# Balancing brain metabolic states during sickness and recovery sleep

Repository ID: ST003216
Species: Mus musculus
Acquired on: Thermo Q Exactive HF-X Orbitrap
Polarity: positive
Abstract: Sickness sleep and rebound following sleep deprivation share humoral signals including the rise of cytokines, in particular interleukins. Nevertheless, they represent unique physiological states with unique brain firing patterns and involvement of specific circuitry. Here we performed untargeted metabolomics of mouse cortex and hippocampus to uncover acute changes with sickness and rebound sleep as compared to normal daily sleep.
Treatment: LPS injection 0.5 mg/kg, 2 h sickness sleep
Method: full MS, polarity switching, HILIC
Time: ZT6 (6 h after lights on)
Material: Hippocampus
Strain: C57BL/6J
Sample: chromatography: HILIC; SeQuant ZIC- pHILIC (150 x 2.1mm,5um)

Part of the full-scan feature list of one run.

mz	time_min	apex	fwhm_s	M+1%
114.0662	0.08	2.4e6	8	-
171.1126	0.17	4.9e6	23	-
118.0861	0.19	3.4e6	18	-
98.0712	0.29	1.0e6	5	-
85.0759	0.29	6.9e5	5	-
112.0868	0.29	5.8e5	6	-
110.0712	0.29	5.3e5	6	-
103.0865	0.29	2.9e5	7	-
97.0760	0.29	2.8e5	8	-
190.1072	0.31	1.7e6	19	-
104.0705	0.40	5.9e6	5	-
114.0661	0.42	2.1e6	22	-
85.0759	0.46	7.3e5	6	-
104.0705	0.48	6.0e6	6	-
171.1127	0.55	5.0e6	9	-
118.0861	0.55	3.4e6	11	-
190.1072	0.57	1.7e6	30	-
212.0890	0.59	2.9e5	29	-
124.0968	0.67	1.6e6	9	-
212.0900	0.67	2.7e5	6	-
114.0661	0.73	2.3e6	15	-
85.0759	0.73	2.3e6	7	-
103.0865	0.73	6.0e5	7	-
110.0712	0.73	5.3e5	5	-
84.0556	0.73	3.9e5	6	-
122.0712	0.73	3.0e5	5	-
85.0760	0.86	4.4e5	6	-
176.0553	0.88	1.3e6	64	-
212.0893	0.90	3.2e5	29	-
132.1018	0.94	1.3e6	25	-
239.1387	0.97	4.5e6	17	-
114.0662	0.97	2.3e6	26	-
124.0967	0.99	1.6e6	7	-
212.0984	0.99	6.1e5	6	-
212.1020	0.99	2.9e5	7	-
190.1072	1.05	1.8e6	28	-
194.0844	1.18	5.0e6	58	-
212.1009	1.20	3.4e5	68	-
475.2966	1.22	1.7e6	9	31
492.3231	1.22	7.9e5	8	38
112.0868	1.22	5.9e5	6	-
440.2671	1.22	4.9e5	9	-
212.0902	1.22	3.8e5	9	-
110.0712	1.22	2.9e5	6	-
884.5424	1.24	1.7e6	8	66
577.5182	1.24	1.7e6	8	42
98.0712	1.24	6.8e5	6	-
85.0760	1.24	4.9e5	6	-
419.2340	1.24	3.2e5	8	-
515.2891	1.26	1.6e6	8	27
344.2248	1.26	5.9e5	8	-
330.2092	1.26	5.7e5	7	-
352.2971	1.26	3.9e5	8	-
603.5343	1.26	3.9e5	10	43
358.2405	1.26	3.9e5	9	-
766.5585	1.26	3.3e5	7	61
290.1888	1.26	2.9e5	8	64
263.0077	1.26	2.9e5	9	-
860.5410	1.26	2.9e5	10	-
239.1388	1.28	4.1e6	13	-
627.5340	1.28	3.9e6	7	43
339.2890	1.28	2.4e6	12	23
599.5027	1.28	1.8e6	9	39
788.5425	1.28	1.6e6	7	48
790.5584	1.28	1.6e6	7	46
904.5897	1.28	1.5e6	7	47
625.5184	1.28	1.5e6	9	52
812.5426	1.28	1.4e6	7	45
551.3336	1.28	1.0e6	9	27
880.5111	1.28	9.8e5	9	52
532.3393	1.28	9.4e5	9	28
834.5269	1.28	9.1e5	7	45
651.5338	1.28	8.5e5	11	49
902.5744	1.28	6.0e5	7	53
887.5636	1.28	5.9e5	7	48
762.5268	1.28	5.8e5	7	51
840.5739	1.28	4.6e5	8	61
876.5583	1.28	4.5e5	7	41
434.7796	1.28	4.1e5	10	59
337.2732	1.28	4.1e5	10	-
92.9476	1.28	4.1e5	6	-
808.5110	1.28	3.7e5	7	44
605.5497	1.28	3.2e5	8	-
810.5269	1.28	2.9e5	8	66
460.2932	1.28	2.8e5	9	-
416.2671	1.28	2.8e5	8	-
856.5112	1.28	2.8e5	7	-
604.3588	1.28	2.7e5	8	-
520.3029	1.30	8.3e5	9	27
530.3235	1.30	6.6e5	8	32
557.2866	1.30	4.6e5	7	-
449.1481	1.30	4.6e5	7	-
554.3066	1.30	4.3e5	9	-
511.3026	1.30	4.2e5	6	-
322.2737	1.30	3.2e5	7	-
343.1985	1.30	3.1e5	7	-
311.2574	1.30	3.1e5	9	-
616.3599	1.30	2.9e5	7	-
360.2562	1.30	2.8e5	7	-
329.2470	1.30	2.8e5	6	-
548.3341	1.31	1.8e6	9	32
504.3080	1.31	8.0e5	8	28
346.2736	1.31	7.0e5	8	-
546.3184	1.31	6.0e5	8	-
560.3340	1.31	4.6e5	9	-
300.2611	1.31	2.7e5	7	-
293.1905	1.33	1.3e6	8	-
297.2421	1.33	1.2e6	8	-
246.1521	1.33	8.7e5	7	-
562.3496	1.33	8.3e5	8	-
295.1901	1.33	7.6e5	6	-
303.2315	1.33	6.8e5	7	-
271.2265	1.33	6.5e5	10	-
416.2273	1.33	3.9e5	7	-
623.5027	1.33	3.9e5	8	-
288.2529	1.33	3.0e5	6	-
299.1614	1.33	3.0e5	6	-
135.1167	1.33	2.8e5	9	-
776.5584	1.35	5.5e6	7	50
774.5424	1.35	4.6e6	8	47
766.5378	1.35	3.8e6	6	51
107.0488	1.35	2.8e6	6	-
724.5267	1.35	1.3e6	7	-
279.2315	1.35	9.5e5	27	-
315.1951	1.35	7.4e5	8	-
546.3545	1.35	4.6e5	7	-
750.5434	1.37	4.5e6	8	51
728.5578	1.37	3.1e6	8	44
790.5373	1.37	2.9e6	8	43
752.5587	1.37	2.8e6	8	56
740.5220	1.37	2.6e6	7	47
621.3099	1.37	1.8e6	7	-
744.5532	1.37	1.6e6	8	52
702.5423	1.37	1.5e6	6	43
718.5367	1.37	1.0e6	7	-
638.3361	1.37	7.2e5	6	-
840.5529	1.37	6.1e5	6	-
726.5435	1.37	5.3e5	4	-
637.3047	1.39	5.9e6	8	33
79.4952	1.39	5.2e6	7	-
663.4529	1.39	4.2e6	8	43
363.1909	1.39	4.2e6	7	20
654.3312	1.39	4.1e6	7	37
178.6148	1.39	3.5e6	8	-
259.1689	1.39	3.1e6	8	-
79.4960	1.39	3.1e6	7	-
178.6174	1.39	2.9e6	7	-
531.2736	1.39	2.2e6	9	-
712.4527	1.39	2.0e6	7	42
141.0658	1.39	2.0e6	8	-
657.3739	1.39	1.7e6	9	36
455.1806	1.39	1.7e6	7	-
178.8656	1.39	1.6e6	7	-
698.4986	1.39	1.5e6	19	39
746.4580	1.39	1.3e6	8	61
371.1007	1.39	1.3e6	9	-
571.4287	1.39	1.3e6	12	62
178.8681	1.39	1.2e6	7	-
548.3001	1.39	1.2e6	14	-
593.4415	1.39	1.2e6	14	-
597.5560	1.39	1.2e6	7	-
601.3111	1.39	1.1e6	10	-
205.1222	1.39	1.0e6	9	-
680.4798	1.39	1.0e6	8	-
219.1739	1.39	1.0e6	12	-
641.3785	1.39	8.6e5	4	-
286.2008	1.39	7.0e5	6	-
610.3349	1.39	6.5e5	6	-
219.1700	1.39	6.2e5	6	-
118.2961	1.39	5.7e5	4	-
762.4529	1.39	5.3e5	6	-
391.2837	1.41	4.3e6	9	30
223.0635	1.41	1.4e6	14	-
637.4683	1.41	1.2e6	7	-
502.3475	1.41	1.0e6	7	-
355.0696	1.41	7.3e5	7	-
601.4383	1.41	7.1e5	7	-
537.1646	1.41	6.0e5	7	-
137.1324	1.41	5.5e5	8	-
628.1951	1.41	4.9e5	7	-
742.6352	1.43	2.9e6	23	44
490.4013	1.43	2.4e6	10	-
209.1535	1.43	1.6e6	17	-
546.3994	1.43	1.6e6	12	-
420.2527	1.43	1.1e6	13	-
524.3604	1.43	1.0e6	7	-
468.4407	1.43	1.0e6	12	-
133.0639	1.43	9.6e5	7	-
287.2363	1.43	9.3e5	12	-
419.3154	1.43	9.3e5	9	-
403.2837	1.43	8.9e5	20	-
297.0820	1.43	8.8e5	8	-
344.3268	1.43	8.4e5	27	-
535.3998	1.43	7.9e5	7	-
177.0868	1.43	7.7e5	7	-
878.5682	1.43	7.4e5	12	-
394.3520	1.43	7.1e5	6	-
458.4199	1.43	7.1e5	4	-
340.3571	1.43	6.4e5	11	-
399.2501	1.44	4.6e6	11	16
338.3413	1.44	4.6e6	23	29
199.0365	1.44	3.3e6	17	-
415.1912	1.44	2.4e6	16	-
570.2819	1.44	2.0e6	11	-
440.4095	1.44	2.0e6	10	-
615.4546	1.44	1.9e6	7	46
634.4517	1.44	1.8e6	11	46
556.4413	1.44	1.7e6	10	-
98.9841	1.44	1.6e6	22	-
326.1424	1.44	1.5e6	11	-
512.4152	1.44	1.5e6	10	-
540.4463	1.44	1.3e6	10	-
549.4155	1.44	1.2e6	9	67
600.4676	1.44	1.2e6	10	-
488.3576	1.44	1.2e6	11	-
363.3099	1.44	1.1e6	8	-
477.3005	1.44	1.1e6	7	-
191.1429	1.44	1.0e6	14	-
532.3838	1.44	9.9e5	11	-
458.3468	1.44	9.7e5	6	-
473.2642	1.44	9.3e5	13	-
438.3784	1.44	9.1e5	9	-
505.3889	1.44	8.8e5	8	-
461.3629	1.44	6.9e5	7	-
573.3577	1.44	6.5e5	6	-
528.4090	1.44	6.5e5	8	-
832.5840	1.46	6.1e6	11	49
313.2733	1.46	5.5e6	25	-
331.2838	1.46	5.0e6	19	22
379.2837	1.46	4.5e6	12	28
381.2971	1.46	3.9e6	20	21
84.5078	1.46	3.8e6	11	-
348.3103	1.46	3.6e6	23	-
390.3208	1.46	2.9e6	12	-
381.2016	1.46	2.4e6	14	-
345.2743	1.46	2.4e6	19	-
84.5086	1.46	2.3e6	11	-
373.2945	1.46	2.1e6	12	-
396.3104	1.46	2.1e6	14	-
714.6035	1.46	2.0e6	9	-
780.5526	1.46	2.0e6	9	49
746.6045	1.46	1.9e6	10	47
268.2714	1.46	1.9e6	10	-
590.4257	1.46	1.8e6	11	41
678.4779	1.46	1.7e6	8	-
854.5676	1.46	1.6e6	9	70
380.3365	1.46	1.5e6	17	-
249.2573	1.46	1.4e6	8	-
84.6192	1.46	1.4e6	12	-
239.2366	1.46	1.4e6	18	-
706.5374	1.46	1.4e6	18	-
440.3576	1.46	1.3e6	8	-
326.3049	1.46	1.3e6	11	-
190.1438	1.46	1.2e6	14	-
830.5684	1.46	1.2e6	13	-
204.1052	1.46	1.2e6	4	-
722.5038	1.46	1.1e6	12	-
396.3314	1.46	1.1e6	9	-
804.5526	1.46	1.1e6	11	66
190.1465	1.46	1.0e6	13	-
86.9505	1.46	1.0e6	14	-
527.4025	1.46	1.0e6	9	-
614.5712	1.46	9.8e5	18	-
814.6312	1.46	9.5e5	14	-
484.3838	1.46	9.0e5	10	-
441.3377	1.46	8.0e5	21	-
84.6201	1.46	7.7e5	8	-
796.5847	1.46	7.1e5	12	-
89.6172	1.46	6.5e5	9	-
190.3949	1.46	5.9e5	10	-
284.3019	1.48	5.0e6	11	30
846.4409	1.48	3.0e6	11	43
284.2797	1.48	2.4e6	17	-
424.3628	1.48	2.1e6	10	-
299.2577	1.48	2.0e6	11	-
468.3891	1.48	1.9e6	9	-
502.3731	1.48	1.7e6	11	-
298.3102	1.48	1.6e6	22	-
432.2530	1.48	1.4e6	8	-
798.5314	1.48	1.3e6	8	-
408.3681	1.48	1.2e6	10	-
452.3937	1.48	1.2e6	7	-
133.1010	1.48	1.1e6	21	-
163.0753	1.48	1.0e6	19	-
572.4359	1.48	9.8e5	8	-
111.0804	1.48	9.3e5	28	-
576.4099	1.48	8.6e5	11	-
420.3097	1.48	7.5e5	10	-
637.9698	1.48	7.5e5	12	-
86.9513	1.48	7.3e5	12	-
681.4938	1.48	6.2e5	8	-
271.2819	1.48	5.9e5	12	-
642.6020	1.50	4.6e6	19	42
312.3257	1.50	3.7e6	21	-
118.0650	1.50	3.0e6	18	-
415.2831	1.50	2.1e6	9	-
265.2523	1.50	2.0e6	12	-
115.0541	1.50	1.4e6	11	-
453.2588	1.50	1.2e6	11	-
227.2004	1.50	1.1e6	13	-
496.4202	1.50	1.0e6	10	-
173.1325	1.50	9.2e5	20	-
375.3097	1.50	8.0e5	12	-
444.3311	1.50	7.8e5	12	-
595.6130	1.50	6.9e5	13	-
245.2263	1.50	6.1e5	7	-
294.2425	1.50	6.1e5	11	-
133.0646	1.52	2.6e6	8	-
108.0589	1.52	2.3e6	16	-
71.3237	1.52	2.3e6	20	-
103.0541	1.52	2.0e6	12	-
117.0698	1.52	1.8e6	17	-
250.1800	1.52	1.7e6	13	-
285.6937	1.52	1.5e6	8	-
123.1167	1.52	1.4e6	20	-
282.9058	1.52	1.4e6	12	-
111.0440	1.52	1.4e6	14	-
149.0596	1.52	1.3e6	9	-
95.0491	1.52	1.2e6	17	-
141.8936	1.52	1.1e6	14	-
440.2109	1.52	1.1e6	16	-
141.8953	1.52	9.6e5	17	-
203.1067	1.52	7.8e5	9	-
149.1324	1.52	7.6e5	13	-
191.1792	1.52	6.4e5	8	-
103.8011	1.54	5.9e6	16	-
103.8022	1.54	4.7e6	16	-
243.1827	1.54	4.0e6	12	-
397.2005	1.54	4.0e6	12	34
295.1171	1.54	4.0e6	10	-
105.0698	1.54	4.0e6	16	-
300.2894	1.54	3.6e6	13	22
441.2073	1.54	2.9e6	17	-
108.0577	1.54	2.8e6	16	-
71.3231	1.54	2.7e6	20	-
565.5660	1.54	2.2e6	13	52
356.2871	1.54	2.1e6	12	-
316.2116	1.54	2.0e6	11	-
236.1126	1.54	1.7e6	9	-
104.0520	1.54	1.6e6	13	-
253.2524	1.54	1.5e6	12	-
263.1275	1.54	1.5e6	13	-
104.0619	1.54	1.3e6	16	-
104.0530	1.54	1.1e6	16	-
650.4381	1.54	9.0e5	13	-
159.1168	1.54	7.8e5	10	-
85.0283	1.54	7.8e5	20	-
314.1463	1.54	7.7e5	30	-
208.1695	1.54	7.7e5	20	-
72.0438	1.54	7.4e5	11	-
108.3096	1.54	7.1e5	12	-
300.1983	1.54	7.1e5	7	-
498.3988	1.54	6.6e5	10	-
295.2263	1.54	6.2e5	26	-
85.1262	1.54	6.0e5	7	-
536.2112	1.54	5.6e5	23	-
132.0807	1.54	4.8e5	13	-
270.2788	1.56	4.2e6	19	-
228.2320	1.56	3.2e6	14	-
270.2426	1.56	2.6e6	13	-
312.2527	1.56	2.2e6	12	-
285.2880	1.56	2.1e6	14	-
387.1800	1.56	2.0e6	8	-
518.2742	1.56	1.8e6	8	-
458.2339	1.56	1.7e6	14	-
284.3220	1.56	1.7e6	18	-
357.2994	1.56	1.6e6	17	-
198.1851	1.56	1.6e6	23	-
129.0545	1.56	1.5e6	11	-
746.5678	1.56	1.4e6	11	-
299.1484	1.56	1.3e6	14	-
121.1011	1.56	1.0e6	25	-
276.2320	1.56	9.9e5	13	-
277.1068	1.56	9.2e5	9	-
163.1480	1.56	9.2e5	21	-
161.0960	1.56	7.5e5	20	-
520.2748	1.56	7.3e5	11	-
181.1222	1.56	7.1e5	16	-
257.2606	1.56	6.9e5	7	-
728.5580	1.56	6.8e5	16	-
446.2529	1.56	5.0e5	8	-
244.1905	1.57	5.3e6	10	-
731.6056	1.57	5.3e6	19	57
194.1120	1.57	1.8e6	7	-
284.2700	1.57	1.5e6	18	-
316.2843	1.57	1.5e6	20	-
280.2634	1.57	1.4e6	17	-
263.2366	1.57	1.4e6	16	-
387.1926	1.57	1.4e6	13	-
153.0909	1.57	1.3e6	27	-
72.0431	1.57	1.1e6	19	-
530.3235	1.57	1.1e6	15	-
221.1170	1.57	1.1e6	18	-
199.1691	1.57	1.1e6	11	-
313.3288	1.57	1.0e6	19	-
404.2064	1.57	9.7e5	11	-
109.0647	1.57	8.6e5	23	-
147.0651	1.57	8.1e5	22	-
83.0490	1.57	7.7e5	12	-
108.3087	1.57	7.3e5	16	-
